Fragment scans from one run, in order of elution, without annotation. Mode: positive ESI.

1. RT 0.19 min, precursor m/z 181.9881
strong (>30%): 139.950 140.903 149.951 164.002
medium (5-30%): 122.029 126.031 136.019 137.976 139.029 153.978 161.161 165.000
weak (<5%): 137.082 152.908

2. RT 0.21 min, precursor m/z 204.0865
strong (>30%): 125.963 167.951 186.014
medium (5-30%): 137.977 161.992 176.041
weak (<5%): 143.978 163.019 177.047 186.997

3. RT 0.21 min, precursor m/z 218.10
strong (>30%): 167.905 176.844 186.005 200.010
medium (5-30%): 125.949 137.965 171.981 174.040 174.942 176.067 190.176
weak (<5%): 159.051 201.038 203.140

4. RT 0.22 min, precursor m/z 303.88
strong (>30%): 262.799 283.184
medium (5-30%): 261.955 280.748 285.170 285.996 291.995
weak (<5%): 218.968 257.815 261.018

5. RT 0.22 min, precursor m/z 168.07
strong (>30%): 125.932 149.969
medium (5-30%): 123.901 137.965 139.967
weak (<5%): 97.923 112.006 121.999 125.120 126.918 150.964

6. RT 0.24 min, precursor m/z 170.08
strong (>30%): 127.984 151.971
medium (5-30%): 109.949 110.872 124.031 126.062 128.887 142.083 148.964 152.936
weak (<5%): 81.946 137.975 140.096 149.855

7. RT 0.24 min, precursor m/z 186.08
strong (>30%): 125.881 143.968 167.976
medium (5-30%): 127.078 137.966 139.924 141.879 154.102 158.009
weak (<5%): 113.972 144.973 155.922 165.173 169.003

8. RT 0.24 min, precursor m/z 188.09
strong (>30%): 125.929 145.961 169.936
medium (5-30%): 83.899 109.918 110.984 127.957 128.973 141.928 143.946 146.944 155.915 159.901 170.974

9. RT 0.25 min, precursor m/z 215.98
strong (>30%): 174.858
medium (5-30%): 155.940 159.066 169.983 172.040 173.073 173.996 184.117 187.041 188.122 195.230 197.060 198.037 199.100

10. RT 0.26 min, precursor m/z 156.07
strong (>30%): 113.883 138.011
medium (5-30%): 95.917 109.947 114.865 128.009 138.969
weak (<5%): 83.924 96.952 110.891 112.031 124.058

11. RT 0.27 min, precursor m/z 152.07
strong (>30%): 83.019 109.915
medium (5-30%): 110.881 112.074 123.914 134.069 135.063
weak (<5%): 81.975 84.006 95.973 108.877 125.000

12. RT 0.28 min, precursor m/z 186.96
strong (>30%): 142.822 145.824 169.011
medium (5-30%): 96.914 125.997 126.888 141.033 143.999 144.868 155.086 159.033 164.053 167.998 170.074

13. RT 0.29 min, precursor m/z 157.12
strong (>30%): 138.995
medium (5-30%): 94.912 96.980 110.936 114.885 115.854 120.905 124.971 129.075
weak (<5%): 81.019 93.016 100.985 112.917 113.938

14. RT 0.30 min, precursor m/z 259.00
strong (>30%): 217.841 241.031
medium (5-30%): 198.996 213.029 216.131 216.954 223.159 228.820 230.169 231.071 234.939 240.093
weak (<5%): 215.023 235.783

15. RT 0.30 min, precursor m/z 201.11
strong (>30%): 129.034 159.859 182.933
medium (5-30%): 110.947 141.048 145.086 155.024 157.106 158.995 173.046
weak (<5%): 109.020 114.047 142.035 184.105

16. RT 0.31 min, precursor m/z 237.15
strong (>30%): 219.013
medium (5-30%): 163.060 174.953 175.907 177.028 177.907 191.096 192.013 193.248 195.041 195.856 205.148 209.127
weak (<5%): 186.984

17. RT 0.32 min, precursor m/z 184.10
strong (>30%): 141.983 142.833 166.012
medium (5-30%): 114.091 124.042 125.039 137.914 151.892 155.941 167.119
weak (<5%): 110.019 128.060 139.141 139.968

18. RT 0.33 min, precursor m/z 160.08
strong (>30%): 97.855 113.857 115.943 117.911 141.975
medium (5-30%): 96.856 100.000 110.996 113.010 116.916 118.935 132.059 138.966 143.008

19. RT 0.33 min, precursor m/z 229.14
strong (>30%): 210.993
medium (5-30%): 129.023 146.876 169.015 170.064 172.962 183.033 187.001 187.902 193.122 200.959 212.148
weak (<5%): 150.975 197.047

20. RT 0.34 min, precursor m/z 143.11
strong (>30%): 124.966
medium (5-30%): 83.028 96.942 101.009 101.869 110.917 114.958
weak (<5%): 68.992 84.885 98.904 107.024

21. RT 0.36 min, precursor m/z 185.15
strong (>30%): 148.989 167.020
medium (5-30%): 121.066 125.002 139.010 140.940 143.024 143.834 152.982 157.008 168.027
weak (<5%): 84.946 97.075 125.975

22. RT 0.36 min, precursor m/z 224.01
strong (>30%): 182.884 205.064 205.959
medium (5-30%): 163.099 164.959 177.172 178.165 179.167 180.232 181.084 182.127 195.166 195.952 206.938

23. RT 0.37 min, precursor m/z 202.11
strong (>30%): 160.893 184.003
medium (5-30%): 84.014 124.983 125.929 141.995 143.129 155.911 158.967 159.903 169.944 174.057 175.100 185.090

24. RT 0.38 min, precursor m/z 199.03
strong (>30%): 96.926 157.977 181.077
medium (5-30%): 69.006 81.030 82.941 94.942 106.971 110.893 121.119 153.042 157.109 162.954 171.028

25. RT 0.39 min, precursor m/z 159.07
strong (>30%): 113.030 126.965 140.958
medium (5-30%): 70.914 84.932 98.874 101.976 113.971 114.850 116.979 118.043 123.016 149.972
weak (<5%): 130.977

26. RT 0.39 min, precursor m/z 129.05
strong (>30%): 82.903 110.912
medium (5-30%): 86.900 87.932 96.895 100.965 101.907 111.931
weak (<5%): 66.967 68.890 70.907 84.905 86.041

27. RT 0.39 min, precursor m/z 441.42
strong (>30%): 399.831 423.082
medium (5-30%): 381.088 397.177 400.844 402.963 424.219
weak (<5%): 242.114 325.809 367.333 397.917

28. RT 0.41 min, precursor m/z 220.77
strong (>30%): 175.158 178.008 178.944 202.052 202.977
medium (5-30%): 136.897 161.051 161.921 164.047 177.049 179.972 192.053 193.025 203.998

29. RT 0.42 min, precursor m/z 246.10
strong (>30%): 183.967 204.005 204.961 214.090 218.123 227.968 229.006
medium (5-30%): 186.010 187.145 200.008 201.027 201.976 203.160 210.008

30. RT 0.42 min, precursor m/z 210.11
strong (>30%): 192.031
medium (5-30%): 139.850 150.074 154.014 164.179 165.042 166.083 167.961 168.955 178.111 182.074 183.178 192.936 194.101

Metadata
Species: Ircinia campana
Mass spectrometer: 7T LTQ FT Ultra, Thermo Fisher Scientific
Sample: material: seawater dissolved organic matter extract; setting: near-shore hard bottom reef; method: reverse phase LC, positive ESI, FT-ICR; treatment: inhalant reef water
Title: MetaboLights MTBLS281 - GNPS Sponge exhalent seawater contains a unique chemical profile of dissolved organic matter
